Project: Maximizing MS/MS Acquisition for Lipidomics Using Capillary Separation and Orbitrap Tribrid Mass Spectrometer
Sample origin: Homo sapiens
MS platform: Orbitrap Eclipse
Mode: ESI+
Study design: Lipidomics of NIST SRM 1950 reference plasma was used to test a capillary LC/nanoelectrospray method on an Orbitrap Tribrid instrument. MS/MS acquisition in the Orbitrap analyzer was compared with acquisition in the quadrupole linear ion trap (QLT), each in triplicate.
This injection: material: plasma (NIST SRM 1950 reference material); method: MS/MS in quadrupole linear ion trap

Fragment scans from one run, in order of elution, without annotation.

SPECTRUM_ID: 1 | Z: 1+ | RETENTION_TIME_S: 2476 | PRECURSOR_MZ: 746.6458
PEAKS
73.9670/999
184.0730/347
75.0040/88
185.0230/83
287.2821/50
542.9290/47
623.2830/43
623.7610/30
369.3830/28
500.7450/25
541.7370/23
356.7711/23
579.1750/19
441.2300/19
447.1210/18
459.5380/18
491.4960/17
146.8160/16
END

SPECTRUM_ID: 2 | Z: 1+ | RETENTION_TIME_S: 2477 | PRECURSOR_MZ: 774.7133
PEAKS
184.1140/999
314.3311/344
509.9230/257
714.9901/187
605.0020/183
425.8741/148
482.8640/140
513.9041/139
577.9250/126
467.7130/119
85.0991/118
541.7090/117
468.0251/75
440.6680/70
100.0660/69
591.4921/67
563.8450/55
551.9111/53
END

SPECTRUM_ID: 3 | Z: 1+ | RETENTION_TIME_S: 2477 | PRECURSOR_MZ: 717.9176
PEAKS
428.7740/999
512.9670/885
470.8480/820
386.6560/631
608.0280/525
580.9661/490
523.7360/421
485.7460/353
387.0590/306
544.9280/304
516.6671/293
358.7701/259
401.7240/248
565.9400/235
593.9241/223
356.8860/211
384.7890/207
495.9530/200
END

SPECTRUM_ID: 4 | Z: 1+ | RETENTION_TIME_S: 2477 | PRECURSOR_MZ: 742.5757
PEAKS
184.0621/999
512.8200/166
603.5291/159
539.9720/115
497.9190/71
621.6340/56
622.0970/54
455.7760/50
185.0080/43
125.0041/38
86.0760/35
428.8560/32
470.7120/31
413.6560/29
526.9580/24
469.8110/24
355.2400/21
400.8730/18
END

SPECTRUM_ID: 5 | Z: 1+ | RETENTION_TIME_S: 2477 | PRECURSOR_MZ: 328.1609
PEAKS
239.0580/999
220.9760/509
98.9251/275
224.9950/275
234.1140/100
57.0280/89
154.0330/80
91.0060/71
227.1530/69
109.0031/61
152.9860/51
233.1310/51
85.0450/48
96.0091/47
178.8640/46
104.9830/39
241.2681/39
83.0200/39
END

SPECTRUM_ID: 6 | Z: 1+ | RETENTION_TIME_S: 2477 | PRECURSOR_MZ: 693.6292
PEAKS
371.4341/999
370.4090/721
372.4091/359
551.9230/283
524.9020/220
369.4360/215
161.0080/131
384.8270/126
509.9440/104
147.0680/103
149.0371/93
467.7830/90
148.0350/88
95.0830/85
325.1201/85
633.9030/77
583.9150/74
135.9990/68
END

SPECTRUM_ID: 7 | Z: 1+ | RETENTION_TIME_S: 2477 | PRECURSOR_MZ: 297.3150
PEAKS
227.0341/999
54.9001/398
81.0380/318
56.9601/287
72.9960/276
224.9271/272
90.9380/246
71.0060/187
228.9461/185
283.0510/165
69.0360/156
225.9440/151
279.2401/137
83.1040/128
85.1190/120
280.9151/109
199.1230/101
111.1220/96
END

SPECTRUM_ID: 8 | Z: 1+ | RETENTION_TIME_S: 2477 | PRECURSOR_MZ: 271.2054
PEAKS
142.0250/999
88.0620/968
57.0141/865
253.1440/693
83.0310/645
109.1230/642
81.0180/641
54.8940/603
95.0780/568
146.9450/509
130.0620/508
229.1920/384
121.0060/358
215.0020/358
211.0520/353
68.9370/344
67.0141/333
123.0470/328
END

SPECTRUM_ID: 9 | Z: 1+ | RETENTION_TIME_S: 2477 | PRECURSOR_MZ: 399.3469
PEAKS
249.1060/999
267.1520/925
372.7930/889
356.7191/761
277.0951/715
88.1060/499
147.0400/470
221.0940/426
295.1590/346
359.0400/261
239.2401/246
129.0401/218
101.0891/175
102.0871/167
71.0460/159
210.9391/144
151.0261/127
120.9331/122
END

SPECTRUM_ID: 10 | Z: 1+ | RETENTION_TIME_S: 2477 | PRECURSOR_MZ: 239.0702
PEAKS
221.1180/999
91.0940/607
72.9771/500
44.9100/499
89.0880/354
56.9310/352
105.0241/334
123.1281/243
133.0720/203
95.0740/179
81.0230/166
183.0640/163
164.9960/161
83.0660/139
109.0920/139
84.9521/138
197.0630/133
58.9790/126
END

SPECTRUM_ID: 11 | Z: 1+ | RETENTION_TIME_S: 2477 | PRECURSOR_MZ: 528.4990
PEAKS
184.0880/999
104.0891/671
511.4200/128
86.1031/53
103.0990/39
476.1340/35
346.4170/32
258.1070/27
458.1680/17
487.2500/16
84.9750/15
124.8981/15
445.3410/15
429.4310/14
526.2710/14
384.7700/13
122.9810/12
291.2350/12
END

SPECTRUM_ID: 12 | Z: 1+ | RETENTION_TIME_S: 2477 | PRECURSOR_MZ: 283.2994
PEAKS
142.0791/999
88.1031/382
54.9211/107
56.9370/16
83.0310/12
END

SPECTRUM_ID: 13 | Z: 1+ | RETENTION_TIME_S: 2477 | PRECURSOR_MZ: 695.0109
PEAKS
239.0710/999
225.0540/717
295.1581/635
221.0410/625
299.0760/541
148.9870/458
369.0880/421
166.9921/314
555.9221/195
513.8621/179
312.9750/177
226.9411/153
528.9490/152
430.0200/127
281.1390/98
527.9081/85
471.8950/83
73.0721/82
END

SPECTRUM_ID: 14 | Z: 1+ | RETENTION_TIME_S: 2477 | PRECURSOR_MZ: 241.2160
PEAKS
56.9210/999
104.9690/704
82.9580/702
213.1001/675
96.9950/612
185.0720/518
69.0151/492
81.0051/481
54.9720/421
109.1390/413
95.0990/394
110.9390/389
222.8760/382
123.1011/334
158.9390/331
157.0430/327
223.1770/319
125.0770/285
END

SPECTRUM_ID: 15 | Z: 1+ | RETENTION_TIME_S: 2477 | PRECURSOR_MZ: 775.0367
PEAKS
102.1040/999
315.3420/301
509.9110/247
314.3060/173
425.9160/150
513.9091/126
541.8691/112
605.0080/104
715.0090/98
85.0921/97
383.8750/85
577.8970/82
184.1580/72
525.9420/62
467.7430/59
440.8960/56
482.9350/48
551.9470/46
END

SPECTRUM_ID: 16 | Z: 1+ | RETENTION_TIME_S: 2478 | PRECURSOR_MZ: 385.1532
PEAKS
226.9980/999
224.9890/515
358.7370/502
223.0960/341
241.1230/337
301.0690/313
149.0210/279
221.0251/264
297.0230/233
166.9500/215
90.9611/199
228.9500/193
225.8620/178
298.9880/176
72.9911/152
240.0130/147
246.0550/139
239.2180/131
END

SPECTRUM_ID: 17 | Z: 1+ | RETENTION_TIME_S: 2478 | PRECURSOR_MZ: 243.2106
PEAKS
147.0940/999
135.1330/763
161.1500/761
95.0500/713
133.0250/693
81.0820/657
187.1180/620
109.1360/539
149.0590/446
121.0780/398
105.0270/347
159.0520/301
119.1011/273
54.9281/271
107.0051/263
66.9621/254
173.0320/252
145.0560/226
END

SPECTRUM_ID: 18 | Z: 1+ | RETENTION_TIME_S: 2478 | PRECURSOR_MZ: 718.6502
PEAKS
184.0591/999
577.5440/133
370.3300/125
581.9161/99
538.8720/86
471.7820/86
496.8091/85
86.0830/68
429.0091/60
618.4481/54
485.6730/50
658.8110/50
443.9541/50
401.7340/48
518.5110/45
512.9790/44
513.9710/44
185.1500/43
END

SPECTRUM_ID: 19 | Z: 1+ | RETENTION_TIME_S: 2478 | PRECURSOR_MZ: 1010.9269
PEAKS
369.2870/999
338.3150/861
321.3250/315
97.0261/303
607.7841/214
135.1081/212
95.0590/191
303.1990/145
215.2311/135
83.1041/126
151.0701/118
110.8481/115
146.9650/113
189.0761/110
259.3190/110
369.6540/106
121.0650/106
235.2861/105
END

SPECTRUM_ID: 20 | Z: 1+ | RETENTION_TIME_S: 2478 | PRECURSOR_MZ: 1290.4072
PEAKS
224.9620/999
239.0091/831
299.0700/625
149.0540/317
240.0500/256
166.8790/223
724.0490/180
225.9471/173
386.7501/161
369.2290/150
294.9601/140
220.9720/130
105.1410/130
356.8841/127
451.7141/112
400.7771/110
119.0370/107
106.9701/102
END

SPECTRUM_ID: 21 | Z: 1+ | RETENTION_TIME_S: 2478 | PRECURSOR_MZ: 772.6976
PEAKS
184.1051/999
100.1121/367
83.0011/45
125.0200/33
423.8781/30
507.8860/25
540.0360/22
712.9920/20
185.1131/18
465.8811/16
397.1831/14
298.9730/13
603.1180/12
589.0370/12
575.9230/12
238.8820/11
END

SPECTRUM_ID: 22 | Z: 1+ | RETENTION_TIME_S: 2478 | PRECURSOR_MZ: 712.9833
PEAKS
381.7671/999
423.8321/962
507.8020/820
575.9850/783
465.9100/762
508.1870/470
438.7151/420
588.9680/419
480.7670/400
511.7430/393
539.7250/387
464.9451/386
396.8070/351
560.9431/265
380.9940/263
540.0250/260
382.1660/244
395.6821/227
END

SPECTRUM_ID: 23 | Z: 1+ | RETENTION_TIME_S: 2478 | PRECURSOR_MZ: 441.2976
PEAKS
99.0741/999
352.1220/301
381.3460/124
385.1421/59
159.0940/58
56.9080/42
341.3191/39
97.0731/38
111.1390/34
265.2331/34
198.9510/32
126.9990/30
135.0320/29
109.0471/28
351.7030/28
180.9950/27
81.0190/26
380.9670/24
END

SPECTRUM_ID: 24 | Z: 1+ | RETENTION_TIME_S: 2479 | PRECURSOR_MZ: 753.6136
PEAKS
183.9901/999
185.0491/277
186.0121/124
570.5760/120
86.0550/33
124.9370/15
225.2640/15
382.8180/11
572.4780/10
END

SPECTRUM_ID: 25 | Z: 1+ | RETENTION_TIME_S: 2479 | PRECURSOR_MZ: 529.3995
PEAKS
184.0161/999
104.0900/712
511.6110/81
511.2980/67
86.0440/52
59.9810/22
56.9880/20
185.1171/17
85.0990/16
408.0840/13
425.9700/13
133.0511/12
401.2040/12
411.0781/11
END

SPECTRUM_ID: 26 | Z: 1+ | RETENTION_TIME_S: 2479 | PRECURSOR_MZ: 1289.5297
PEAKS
107.0001/999
147.1051/725
369.4070/529
355.7800/492
384.7101/459
603.0771/452
95.0760/452
121.0861/448
109.1380/429
161.1150/397
681.0450/372
135.1340/347
357.0410/330
175.1020/298
492.9810/293
440.9350/290
468.8941/285
215.2480/259
END

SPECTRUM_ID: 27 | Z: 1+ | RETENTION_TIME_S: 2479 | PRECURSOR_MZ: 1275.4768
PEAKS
620.9000/999
538.9370/784
356.8000/656
511.8660/387
496.9300/372
454.7971/343
621.3931/267
468.6770/261
620.1800/249
510.9130/184
384.9200/175
618.8870/174
537.9120/171
412.9150/164
427.9760/161
619.7820/160
161.0960/160
484.8430/123
END

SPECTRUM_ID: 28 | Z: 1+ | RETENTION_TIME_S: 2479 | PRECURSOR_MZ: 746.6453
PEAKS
74.0350/999
184.0900/866
74.9910/249
185.1431/140
147.1241/116
385.2050/105
624.4970/88
75.9691/75
369.3760/61
730.7820/58
186.0401/56
102.1320/53
364.4311/49
95.0770/46
712.7430/44
355.2600/40
205.0430/39
607.4830/37
END

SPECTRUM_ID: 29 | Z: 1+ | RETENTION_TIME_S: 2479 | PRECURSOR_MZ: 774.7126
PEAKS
102.0980/999
184.0421/798
511.9550/693
717.0820/402
515.8911/391
146.9461/385
717.5780/332
652.6650/299
593.5441/294
103.1091/289
592.7500/279
579.8491/248
543.8460/248
484.8151/221
469.7520/219
369.2640/196
85.0880/177
385.1890/174
END

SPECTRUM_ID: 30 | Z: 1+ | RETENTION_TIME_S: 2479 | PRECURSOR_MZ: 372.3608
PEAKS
111.0590/999
129.0330/952
147.1310/712
286.0410/670
101.0621/611
358.7430/536
73.0210/483
112.0680/457
129.9990/408
91.0130/397
148.1131/374
149.1120/365
71.0740/348
56.9491/293
285.0010/289
110.1230/278
150.0271/225
356.0450/203
END

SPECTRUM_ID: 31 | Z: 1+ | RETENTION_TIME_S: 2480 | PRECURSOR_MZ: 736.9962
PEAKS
552.8870/999
718.7670/931
659.0920/842
468.8000/689
511.0050/644
619.8951/608
399.7740/545
184.0921/533
511.9050/451
616.7740/414
396.7591/370
510.6680/350
427.0000/333
442.0430/329
719.5840/327
512.9090/290
384.9280/279
400.8361/258
END

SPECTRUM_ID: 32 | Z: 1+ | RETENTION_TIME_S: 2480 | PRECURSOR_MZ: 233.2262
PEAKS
107.0670/999
95.0870/695
149.1461/688
93.0530/639
56.9310/560
69.1020/435
135.1591/396
81.0240/308
163.0430/282
109.0520/274
104.9910/245
177.0060/243
79.0280/192
123.0750/191
205.1110/181
83.0120/166
67.0520/163
54.9600/149
END

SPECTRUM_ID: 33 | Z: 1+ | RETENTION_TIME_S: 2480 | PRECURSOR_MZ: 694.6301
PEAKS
371.3580/999
372.3690/912
370.3441/716
552.9780/674
510.9280/541
525.9800/276
373.3660/218
584.9650/217
426.7400/184
384.8570/174
356.6741/170
162.0630/169
468.9510/156
369.3990/151
483.8760/132
83.1030/119
588.9010/108
136.0151/103
END

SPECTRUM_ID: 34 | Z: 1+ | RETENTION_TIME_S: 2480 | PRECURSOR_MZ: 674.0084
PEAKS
549.9180/999
507.8140/754
423.7770/668
465.8631/421
522.8071/373
95.0380/318
396.8381/267
581.9290/260
353.8130/244
480.8311/236
438.9200/214
161.0110/214
397.7421/197
81.0090/171
439.7961/151
385.4210/144
438.5380/135
369.0870/132
END

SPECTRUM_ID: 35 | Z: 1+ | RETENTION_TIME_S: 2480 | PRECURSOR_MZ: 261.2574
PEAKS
149.0470/999
135.0271/929
107.1190/807
94.9650/744
109.0351/684
121.0751/587
93.0760/448
57.0120/388
81.0800/343
83.0970/335
69.0530/308
163.0540/269
205.2281/219
177.1890/217
71.0750/208
123.1330/197
55.0031/185
219.0990/143
END

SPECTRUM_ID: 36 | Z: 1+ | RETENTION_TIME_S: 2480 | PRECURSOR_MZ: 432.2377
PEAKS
119.0550/999
135.0690/401
99.0620/102
355.1760/57
68.9911/54
281.2531/52
414.1891/52
168.0170/52
167.0830/47
361.9700/35
133.0921/34
107.1031/31
82.9931/29
56.9700/28
111.0760/25
91.1090/25
147.0511/24
311.3461/21
END

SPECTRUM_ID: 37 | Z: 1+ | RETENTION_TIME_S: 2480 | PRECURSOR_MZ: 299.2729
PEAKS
281.0651/999
57.0241/800
159.1610/788
95.0920/776
147.1080/694
81.0480/626
173.0800/604
135.1270/602
83.0960/532
149.1020/492
187.1530/485
283.0800/484
145.0201/481
161.0611/422
70.9990/417
189.1600/404
123.1040/397
93.1191/385
END

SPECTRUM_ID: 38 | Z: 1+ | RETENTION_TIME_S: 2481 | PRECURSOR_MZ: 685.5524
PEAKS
570.6041/999
359.0010/107
360.0320/84
225.2280/53
183.9901/46
430.1800/38
429.8491/37
154.8760/35
70.9681/27
148.9390/25
429.0120/25
355.1121/24
95.0040/23
112.1040/20
201.9070/19
346.0380/19
91.0790/18
123.1071/18
END

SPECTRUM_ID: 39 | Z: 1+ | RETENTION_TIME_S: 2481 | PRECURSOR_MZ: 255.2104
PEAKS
255.2070/999
56.9501/225
199.0771/191
159.0891/172
145.0570/157
95.0181/140
147.0070/138
82.9390/130
55.0010/127
173.0141/125
69.0370/107
109.1091/103
97.0181/99
111.0870/95
71.0750/83
133.1560/77
171.1321/67
81.1110/65
END

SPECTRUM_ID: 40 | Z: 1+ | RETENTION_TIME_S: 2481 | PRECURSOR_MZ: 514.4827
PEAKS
88.1030/999
356.8371/337
384.8890/144
399.7690/105
100.0920/104
426.7470/96
370.7000/92
398.7891/91
71.0720/71
385.2560/59
356.3580/54
458.2750/43
402.4521/41
385.6501/38
400.2710/38
399.2290/37
397.6510/35
472.4990/34
END

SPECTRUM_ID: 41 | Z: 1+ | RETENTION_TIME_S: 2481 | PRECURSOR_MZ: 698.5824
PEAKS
239.1221/999
224.9830/691
221.0430/651
299.0910/551
328.1830/476
295.0920/432
369.1411/418
149.0460/391
167.0681/258
329.1450/229
327.2140/178
355.0351/100
226.9681/89
313.0430/88
73.0530/81
90.9691/79
280.9190/77
634.9380/61
END

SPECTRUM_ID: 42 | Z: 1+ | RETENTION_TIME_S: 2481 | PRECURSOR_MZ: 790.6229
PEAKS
184.0030/999
185.0690/262
186.0990/88
649.4741/51
86.0620/46
125.0361/28
76.0701/26
86.9810/16
493.7131/16
731.5931/13
528.0960/13
146.8970/12
END

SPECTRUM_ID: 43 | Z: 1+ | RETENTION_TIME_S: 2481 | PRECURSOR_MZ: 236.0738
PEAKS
219.0081/999
141.0100/361
180.0210/358
94.9660/346
57.0060/343
179.1170/168
105.0481/119
57.9620/100
104.0971/99
55.9730/88
81.0171/79
76.9480/77
73.9161/60
133.0371/59
135.1351/53
162.1391/52
58.9230/51
69.0410/48
END

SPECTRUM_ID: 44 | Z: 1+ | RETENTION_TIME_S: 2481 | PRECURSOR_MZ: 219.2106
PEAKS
95.0291/999
140.9590/318
77.0141/178
105.1210/160
107.0700/66
121.1000/39
177.0181/38
135.1080/28
163.0620/27
81.0640/20
57.0450/20
201.1510/17
149.0420/17
79.0470/16
203.0870/14
68.9750/13
172.9951/12
54.9230/11
END

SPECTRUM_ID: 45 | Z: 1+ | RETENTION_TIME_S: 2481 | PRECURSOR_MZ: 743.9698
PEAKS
538.9180/999
620.9580/944
496.8910/528
454.7810/442
412.9690/371
469.7111/354
511.6650/348
511.9960/323
525.8100/263
184.0661/200
578.8170/183
427.7831/157
510.9500/124
384.6780/122
399.7000/117
538.6091/102
484.2420/93
484.8180/77
END

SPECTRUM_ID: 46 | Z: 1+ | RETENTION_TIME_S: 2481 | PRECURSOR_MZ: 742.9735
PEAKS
184.0641/999
619.8840/922
537.8800/886
510.8150/798
426.7061/481
468.8370/391
495.7240/363
454.0760/351
411.7701/343
524.8870/212
570.4980/197
355.8490/185
577.8040/175
496.1740/152
620.3101/151
561.0151/149
619.5450/138
469.4701/129
END

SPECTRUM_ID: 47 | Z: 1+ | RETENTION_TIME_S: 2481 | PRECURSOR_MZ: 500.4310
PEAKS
74.0641/999
203.0941/143
102.0890/49
58.9820/46
55.9910/44
444.1251/39
314.2340/36
185.0791/32
71.0460/28
444.8741/28
205.2571/22
398.3560/22
175.0781/22
117.1380/19
386.7760/18
80.9890/17
482.4970/16
198.8860/15
END

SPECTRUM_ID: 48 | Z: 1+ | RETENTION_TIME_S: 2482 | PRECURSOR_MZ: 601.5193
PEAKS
95.1090/999
81.1070/790
69.0471/668
83.0691/518
109.1161/513
97.0660/491
265.2040/433
67.0270/432
121.0510/421
135.0921/383
123.1091/340
71.0110/217
149.1330/188
85.0531/165
413.7630/151
93.0991/145
96.0760/141
263.1570/132
END

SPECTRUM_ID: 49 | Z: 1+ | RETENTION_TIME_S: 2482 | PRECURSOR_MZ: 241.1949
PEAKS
223.1320/999
57.0370/983
159.0280/736
68.9840/664
109.0910/635
133.0620/594
104.9590/552
199.1210/549
94.9520/547
83.0300/542
81.1091/521
146.9561/476
121.0291/466
185.1690/461
156.9231/436
107.1410/431
145.1060/412
125.0450/384
END

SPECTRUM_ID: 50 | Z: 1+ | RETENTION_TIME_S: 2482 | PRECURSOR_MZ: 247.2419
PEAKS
135.0170/999
150.0580/820
135.9780/748
93.0820/719
108.0720/708
80.9601/650
95.0410/642
96.1040/516
122.1010/492
149.1260/479
57.0240/477
107.1370/475
192.1610/392
109.0641/387
115.0901/370
71.0551/366
110.1210/335
54.9570/330
END

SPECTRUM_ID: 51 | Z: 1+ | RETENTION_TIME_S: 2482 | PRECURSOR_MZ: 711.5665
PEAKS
570.5610/999
343.2820/617
125.1101/63
225.2690/63
272.2140/57
95.0581/49
601.9510/44
613.4610/43
81.0660/40
693.4900/36
159.1961/35
587.8560/34
85.0600/31
407.4661/31
655.6421/30
506.8920/28
83.9970/26
156.1420/25
END

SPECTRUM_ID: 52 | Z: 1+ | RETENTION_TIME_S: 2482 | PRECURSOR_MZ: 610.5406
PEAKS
354.8800/999
355.2601/774
298.9231/338
284.9030/336
313.3241/323
575.5251/274
239.0060/271
337.2621/219
221.1690/196
149.0290/179
418.8311/126
339.1411/124
311.2990/121
73.0511/109
281.0751/105
426.6781/96
592.4710/87
539.4070/87
END

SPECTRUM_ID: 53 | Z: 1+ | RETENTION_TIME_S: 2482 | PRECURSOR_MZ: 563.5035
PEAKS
563.5090/999
95.1011/205
81.0181/151
83.0711/137
109.0630/118
71.0590/103
69.0991/96
97.1241/92
85.0841/87
121.1640/67
135.1360/66
111.1400/58
123.1350/56
67.0421/53
225.2540/48
251.2850/47
265.2720/37
149.0731/36
END

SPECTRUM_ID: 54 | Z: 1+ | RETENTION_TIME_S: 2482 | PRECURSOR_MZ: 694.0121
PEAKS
371.3091/999
551.9310/832
370.4040/617
510.0080/465
372.3670/393
524.8751/260
467.7900/258
369.3631/215
425.8560/202
633.9530/196
583.9641/183
482.9350/148
355.7631/144
468.7330/144
161.1870/137
383.9620/126
483.6900/115
148.0140/109
END

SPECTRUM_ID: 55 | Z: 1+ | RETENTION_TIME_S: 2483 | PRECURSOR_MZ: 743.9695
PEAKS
184.0700/999
539.9140/494
621.8270/358
512.8361/332
497.8750/185
455.7720/166
702.9731/114
540.3100/87
496.8210/87
603.6530/82
442.7721/81
511.6850/73
428.9231/72
413.8070/71
413.4100/70
271.0650/59
427.6550/59
545.5480/59
END

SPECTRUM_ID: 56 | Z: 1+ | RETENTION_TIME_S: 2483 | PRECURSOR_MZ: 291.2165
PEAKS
121.0461/999
196.9960/408
56.9290/406
104.9480/303
95.1080/241
179.0010/213
163.0780/156
231.1290/155
133.1210/147
151.1670/132
135.0860/123
123.0811/122
101.0510/118
175.0140/114
58.9901/114
85.0530/108
189.0341/106
248.9171/100
END

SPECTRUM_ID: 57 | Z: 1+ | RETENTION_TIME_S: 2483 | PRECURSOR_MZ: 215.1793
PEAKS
188.0180/999
160.0720/957
88.0610/684
122.9761/659
134.1290/621
122.1640/502
54.9521/489
146.1750/473
119.9640/447
107.1001/398
174.1200/362
169.9480/360
82.9810/318
121.0680/301
81.0860/270
198.0230/269
133.1290/249
104.9681/238
END

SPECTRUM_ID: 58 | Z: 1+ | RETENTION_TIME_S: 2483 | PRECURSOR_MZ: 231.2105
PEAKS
133.0930/999
135.0930/852
147.0160/799
175.1510/791
107.0281/647
119.0210/640
109.0930/603
56.8941/536
90.9151/509
93.0270/504
149.0071/494
121.0580/491
105.0560/446
203.1471/373
54.9650/352
171.0921/352
189.1400/336
81.0920/329
END

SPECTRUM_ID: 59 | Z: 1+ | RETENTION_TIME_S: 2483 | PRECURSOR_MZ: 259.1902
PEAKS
147.0480/999
133.1210/709
119.1261/537
105.0520/444
161.1351/409
81.0721/330
175.0440/266
107.0691/261
109.0851/256
56.9500/223
69.0260/221
121.1251/194
203.2141/194
93.0871/171
91.0121/170
70.9481/133
123.1190/131
189.2430/131
END

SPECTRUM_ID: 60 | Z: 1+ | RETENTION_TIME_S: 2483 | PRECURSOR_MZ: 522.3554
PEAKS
184.0820/999
104.1240/815
504.3330/183
86.0361/82
185.0100/50
358.8710/39
300.1251/35
69.0380/34
429.3270/34
505.3710/34
124.9010/32
95.0450/32
85.0520/31
56.9350/30
81.0071/28
71.0380/27
123.1201/26
215.9940/25
END

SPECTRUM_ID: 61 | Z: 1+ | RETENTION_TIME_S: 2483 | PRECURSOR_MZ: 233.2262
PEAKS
173.0880/999
154.9980/926
217.0491/844
111.0360/525
129.0680/373
83.0610/248
122.1460/218
101.0690/195
93.0890/164
199.0931/156
146.9140/155
69.0230/136
81.0380/134
56.9840/127
150.0430/119
121.0941/108
54.9360/108
95.0630/100
END

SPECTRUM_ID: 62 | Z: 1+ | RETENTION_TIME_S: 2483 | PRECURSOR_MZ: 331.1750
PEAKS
98.9590/999
271.0300/180
228.9370/97
111.0510/76
56.9350/63
149.1201/60
71.0090/57
107.9591/54
162.9651/54
95.0570/50
174.9680/50
201.0511/50
73.0581/48
123.0321/47
107.1440/46
313.3500/45
92.0390/43
101.0860/43
END

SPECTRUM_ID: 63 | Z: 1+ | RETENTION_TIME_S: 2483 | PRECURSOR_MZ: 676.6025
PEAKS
553.0151/999
468.9570/900
510.9560/764
384.7730/741
426.8770/686
184.0791/684
525.9971/524
441.7580/370
356.7990/322
483.8740/306
400.6520/259
399.9550/175
184.9381/104
584.9611/89
81.0130/83
467.8680/79
371.7570/71
398.6940/64
END

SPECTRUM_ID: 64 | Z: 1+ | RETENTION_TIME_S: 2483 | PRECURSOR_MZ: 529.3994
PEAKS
184.1391/999
104.1121/701
369.2000/311
185.0370/243
101.9870/199
512.3831/161
105.1040/147
103.0631/96
86.0750/81
512.8801/76
127.0061/58
453.1031/53
503.3030/49
123.1180/45
147.1910/42
120.9320/42
81.0510/36
144.9680/35
END

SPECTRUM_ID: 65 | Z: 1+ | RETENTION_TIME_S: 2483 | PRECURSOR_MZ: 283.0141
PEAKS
142.0531/999
88.0891/329
54.9501/103
56.9450/13
END

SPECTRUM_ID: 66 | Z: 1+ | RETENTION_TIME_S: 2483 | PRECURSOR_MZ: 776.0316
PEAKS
102.1171/999
510.9210/562
578.9990/379
468.9750/312
426.7801/310
514.8850/285
716.0400/275
483.8030/264
542.8860/261
606.0480/238
441.8260/186
103.1330/144
356.7271/143
526.8521/124
564.8740/105
496.0080/90
85.0530/83
400.8260/77
END

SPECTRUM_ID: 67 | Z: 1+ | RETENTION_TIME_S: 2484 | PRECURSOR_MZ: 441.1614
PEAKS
99.0340/999
352.1560/356
356.8000/291
158.9120/160
398.7420/99
81.0030/69
371.0141/66
385.0480/61
111.0431/53
123.1501/50
153.0090/48
381.2590/46
181.1030/44
203.2531/43
71.0331/43
85.0480/40
328.1070/38
201.9561/36
END

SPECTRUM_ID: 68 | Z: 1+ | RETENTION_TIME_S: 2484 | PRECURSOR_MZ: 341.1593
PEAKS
91.0130/999
72.9581/957
99.0421/661
324.9820/435
56.9520/134
71.0710/115
119.0760/92
81.0630/74
54.9200/71
75.0020/71
83.0920/66
159.1930/52
299.1660/41
173.0941/40
93.0560/37
145.0870/37
187.2291/34
109.1240/32
END

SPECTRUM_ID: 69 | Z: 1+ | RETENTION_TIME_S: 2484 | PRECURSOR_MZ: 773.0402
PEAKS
100.1111/999
184.0830/270
239.0630/262
225.0230/182
507.8721/168
299.0150/144
225.9980/99
83.0830/97
220.9070/97
712.9111/91
296.0570/87
148.9721/82
167.0681/75
300.0171/72
588.8420/71
222.0700/66
369.1861/66
221.2370/64
END

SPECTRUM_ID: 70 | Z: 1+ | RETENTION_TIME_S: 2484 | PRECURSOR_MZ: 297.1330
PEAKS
227.0141/999
225.0081/317
57.0340/246
72.9890/238
91.0310/179
229.0340/177
54.8971/170
225.9690/157
282.9791/151
281.0910/128
68.9301/125
97.0551/101
74.9930/100
81.0680/99
83.0850/91
93.0870/88
85.0420/73
95.1231/67
END

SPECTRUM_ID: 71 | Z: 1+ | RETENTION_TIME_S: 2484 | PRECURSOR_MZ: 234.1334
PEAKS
217.1030/999
173.0381/923
154.9921/702
110.9830/651
83.0440/255
128.9650/133
93.0471/131
100.9940/127
54.9961/124
199.1281/122
56.9940/102
89.0150/100
178.0131/91
96.0421/88
216.2120/82
150.0581/81
206.1101/81
177.2290/76
END

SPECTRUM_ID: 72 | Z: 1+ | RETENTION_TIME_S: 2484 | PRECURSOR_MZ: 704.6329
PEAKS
184.1001/999
185.0800/136
186.0900/64
86.0070/27
607.0181/23
367.4230/22
97.1040/20
503.5020/20
496.3730/19
163.0431/18
409.3240/18
540.8710/16
359.0851/14
104.0990/14
159.1351/13
412.6770/13
534.1470/13
186.9861/13
END

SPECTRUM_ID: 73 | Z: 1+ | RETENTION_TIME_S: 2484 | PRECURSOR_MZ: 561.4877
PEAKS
95.0751/999
81.0390/869
109.0891/664
123.1200/494
66.9781/479
225.1550/460
71.0991/443
83.0610/374
69.0741/345
85.0611/327
263.1650/311
97.0881/249
137.0851/218
175.0721/169
151.1320/167
245.1921/146
134.9971/144
121.0431/139
END

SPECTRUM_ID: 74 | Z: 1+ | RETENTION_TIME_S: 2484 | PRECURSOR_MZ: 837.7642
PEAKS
184.0880/999
654.7010/212
185.0701/146
539.5040/82
564.5910/82
778.7240/79
540.4840/73
563.6310/70
578.4410/68
86.1070/66
538.4061/55
577.5110/43
778.3590/39
95.0320/37
538.8290/35
562.6201/31
577.8231/30
565.4100/29
END
